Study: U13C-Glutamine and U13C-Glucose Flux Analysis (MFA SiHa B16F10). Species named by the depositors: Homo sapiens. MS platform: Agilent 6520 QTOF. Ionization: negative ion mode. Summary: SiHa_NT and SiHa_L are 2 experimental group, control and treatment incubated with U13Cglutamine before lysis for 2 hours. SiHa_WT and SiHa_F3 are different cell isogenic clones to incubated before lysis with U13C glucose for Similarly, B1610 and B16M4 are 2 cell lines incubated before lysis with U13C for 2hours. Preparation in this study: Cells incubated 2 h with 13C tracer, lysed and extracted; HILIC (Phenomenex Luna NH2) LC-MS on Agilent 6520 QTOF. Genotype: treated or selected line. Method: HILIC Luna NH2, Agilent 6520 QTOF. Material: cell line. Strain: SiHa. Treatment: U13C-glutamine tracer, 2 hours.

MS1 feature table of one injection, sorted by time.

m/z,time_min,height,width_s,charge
727.993,7.47,9.9e2,41,-
354.033,7.49,2.0e3,21,-
243.080,7.49,9.8e2,20,-
304.062,7.49,9.6e2,15,-
171.138,7.52,9.6e2,9,-
242.174,7.54,2.8e3,19,-
249.028,7.54,1.9e3,13,-
276.052,7.54,1.2e3,13,-
331.123,7.54,1.2e3,15,-
392.291,7.56,1.2e3,11,-
514.280,7.56,1.1e3,19,-
156.943,7.56,1.0e3,18,-
700.517,7.57,1.2e3,22,-
174.060,7.57,1.0e3,22,-
212.076,7.57,1.0e3,15,-
407.163,7.57,9.9e2,9,-
160.043,7.59,1.3e3,17,-
298.116,7.59,9.3e2,14,-
157.085,7.61,1.2e3,22,-
276.057,7.62,1.5e3,11,-
171.137,7.62,1.3e3,48,-
442.130,7.62,1.1e3,14,-
372.152,7.62,1.0e3,13,-
292.892,7.62,1.0e3,10,-
218.021,7.64,1.4e3,11,-
883.586,7.64,1.2e3,51,1
965.660,7.64,1.0e3,57,-
382.109,7.64,9.9e2,19,-
417.072,7.66,2.4e3,99,-
202.104,7.66,1.5e3,17,-
280.026,7.66,1.3e3,11,-
336.896,7.66,1.1e3,21,-
177.041,7.67,1.9e3,221,-
375.152,7.67,1.7e3,29,-
286.098,7.67,1.1e3,17,-
370.980,7.67,1.0e3,24,-
117.060,7.67,9.4e2,8,-
292.987,7.69,1.6e3,26,-
330.122,7.69,1.3e3,20,-
265.045,7.69,1.2e3,30,-
321.107,7.71,2.4e3,21,-
258.979,7.72,1.7e3,18,-
785.516,7.72,1.3e3,28,-
565.058,7.72,9.8e2,21,-
681.156,7.74,1.5e3,26,-
319.996,7.74,1.1e3,20,-
173.094,7.74,1.1e3,5,-
485.080,7.76,3.1e3,20,1
211.077,7.76,1.9e3,8,-
530.230,7.76,1.6e3,11,1
465.161,7.76,1.3e3,9,-
158.081,7.76,1.3e3,35,-
368.982,7.76,1.2e3,14,-
78.918,7.77,2.5e3,20,-
258.977,7.77,2.0e3,9,-
528.232,7.77,1.4e3,15,-
389.037,7.77,1.3e3,11,-
276.055,7.77,1.0e3,7,-
784.514,7.79,2.5e3,23,-
290.989,7.79,1.7e3,21,-
679.156,7.79,1.3e3,23,1
285.044,7.79,1.3e3,24,-
260.978,7.81,1.9e3,16,-
392.289,7.81,1.6e3,41,-
488.081,7.81,1.2e3,19,-
80.916,7.82,2.6e3,20,-
317.999,7.82,9.3e2,8,-
391.040,7.84,1.3e3,8,-
280.024,7.84,1.0e3,23,-
212.075,7.84,9.4e2,21,-
497.199,7.87,1.2e3,29,-
772.512,7.87,1.2e3,27,-
321.105,7.89,2.2e3,40,-
289.058,7.89,1.8e3,55,-
203.076,7.89,1.1e3,10,-
153.065,7.89,9.8e2,61,-
732.482,7.91,2.5e3,22,1
262.068,7.91,2.3e3,59,-
120.039,7.91,2.0e3,134,-
343.036,7.91,1.5e3,35,-
276.059,7.91,1.3e3,14,-
173.095,7.92,1.3e3,5,-
286.100,7.94,1.3e3,11,-
220.063,7.94,1.1e3,11,-
726.538,7.96,1.3e3,48,1
147.062,7.96,1.3e3,35,-
318.112,7.96,1.3e3,5,-
131.079,7.96,1.2e3,21,-
361.134,7.96,1.2e3,28,-
272.103,7.96,1.0e3,9,-
298.110,7.96,9.8e2,9,-
348.112,7.96,9.6e2,17,-
152.079,7.96,9.5e2,5,-
235.177,7.97,1.3e3,26,-
121.028,7.99,3.0e3,26,-
838.556,7.99,2.3e3,42,-
274.053,7.99,1.0e3,7,-
329.086,7.99,9.3e2,20,-
399.098,8.01,1.6e3,44,-
354.033,8.01,1.5e3,26,-
343.043,8.01,1.1e3,7,-
746.502,8.01,1.1e3,25,1
173.099,8.01,9.9e2,9,-
352.111,8.02,1.0e3,10,-
330.129,8.04,2.1e3,12,-
369.106,8.04,1.6e3,14,-
276.054,8.04,1.1e3,16,-
354.135,8.06,1.1e3,11,-
750.542,8.07,2.9e3,66,1
467.209,8.07,1.2e3,13,-
277.080,8.07,1.1e3,6,-
128.035,8.07,1.0e3,37,-
500.130,8.07,9.5e2,20,-
220.064,8.09,1.2e3,16,-
231.133,8.09,1.1e3,30,-
734.498,8.09,1.1e3,9,1
131.078,8.09,1.0e3,5,-
212.073,8.09,1.0e3,18,-
700.526,8.11,2.2e3,65,1
147.066,8.11,1.5e3,10,-
326.033,8.11,1.3e3,23,-
467.214,8.11,1.2e3,15,-
839.560,8.11,1.1e3,42,1
246.136,8.12,1.1e3,11,-
164.068,8.14,1.6e3,24,-
434.127,8.16,1.3e3,33,-
246.132,8.16,1.1e3,26,-
256.235,8.16,1.1e3,92,-
734.494,8.16,1.0e3,36,-
134.060,8.17,3.2e3,26,-
362.148,8.17,1.7e3,39,-
318.124,8.19,1.7e3,12,-
292.058,8.19,1.2e3,9,-
187.106,8.19,1.1e3,24,-
774.529,8.21,2.6e3,49,-
174.955,8.21,1.2e3,24,-
79.956,8.21,9.5e2,22,-
330.132,8.22,2.5e3,20,-
369.106,8.22,1.1e3,11,-
131.080,8.24,1.1e3,15,-
909.625,8.24,9.9e2,11,1
318.129,8.27,2.0e3,16,-
776.558,8.27,1.3e3,61,-
444.070,8.27,1.0e3,6,-
348.113,8.27,1.0e3,6,-
385.085,8.29,1.3e3,36,-
298.107,8.29,1.3e3,18,-
442.143,8.29,1.2e3,10,-
628.174,8.29,1.2e3,28,-
375.149,8.29,1.1e3,25,-
313.049,8.31,1.8e3,30,-
324.042,8.31,1.4e3,36,-
260.069,8.31,1.4e3,38,-
286.120,8.31,1.4e3,8,-
286.977,8.31,1.4e3,24,-
417.998,8.31,1.1e3,11,-
292.061,8.32,1.5e3,6,-
465.160,8.32,1.3e3,24,-
265.047,8.32,1.3e3,22,-
345.103,8.32,1.2e3,5,-
339.121,8.34,1.7e3,28,-
232.079,8.34,1.6e3,23,-
470.141,8.34,1.1e3,32,-
188.032,8.34,1.0e3,26,-
140.031,8.34,9.9e2,39,-
775.531,8.36,1.3e3,48,-
268.047,8.36,9.6e2,10,-
291.117,8.39,3.3e3,15,-
232.081,8.39,1.8e3,20,-
188.036,8.39,1.0e3,7,-
392.290,8.41,1.2e3,29,-
177.043,8.41,1.1e3,10,-
465.166,8.42,1.8e3,10,-
345.098,8.44,1.6e3,4,-
726.545,8.46,1.1e3,30,-
272.102,8.47,1.2e3,15,-
183.962,8.49,9.7e2,16,-
232.922,8.49,9.4e2,9,-
258.918,8.52,1.7e3,7,-
465.167,8.52,1.4e3,38,-
726.540,8.52,1.1e3,44,-
176.038,8.54,1.9e3,7,-
181.964,8.57,2.1e3,18,-
152.081,8.57,1.7e3,34,-
248.042,8.57,1.6e3,12,-
329.091,8.57,1.4e3,16,-
208.931,8.62,1.4e3,10,-
636.210,8.62,9.7e2,19,-
294.070,8.64,1.1e3,9,-
330.113,8.66,1.0e3,5,-
176.041,8.67,1.7e3,24,-
297.070,8.67,1.2e3,12,-
388.825,8.67,1.1e3,69,-
284.266,8.71,1.0e3,24,-
124.993,8.72,1.6e3,6,-
796.547,8.72,1.4e3,75,-
292.071,8.76,2.6e3,68,-
814.557,8.76,2.4e3,81,-
465.155,8.76,1.1e3,6,-
217.115,8.76,1.0e3,44,-
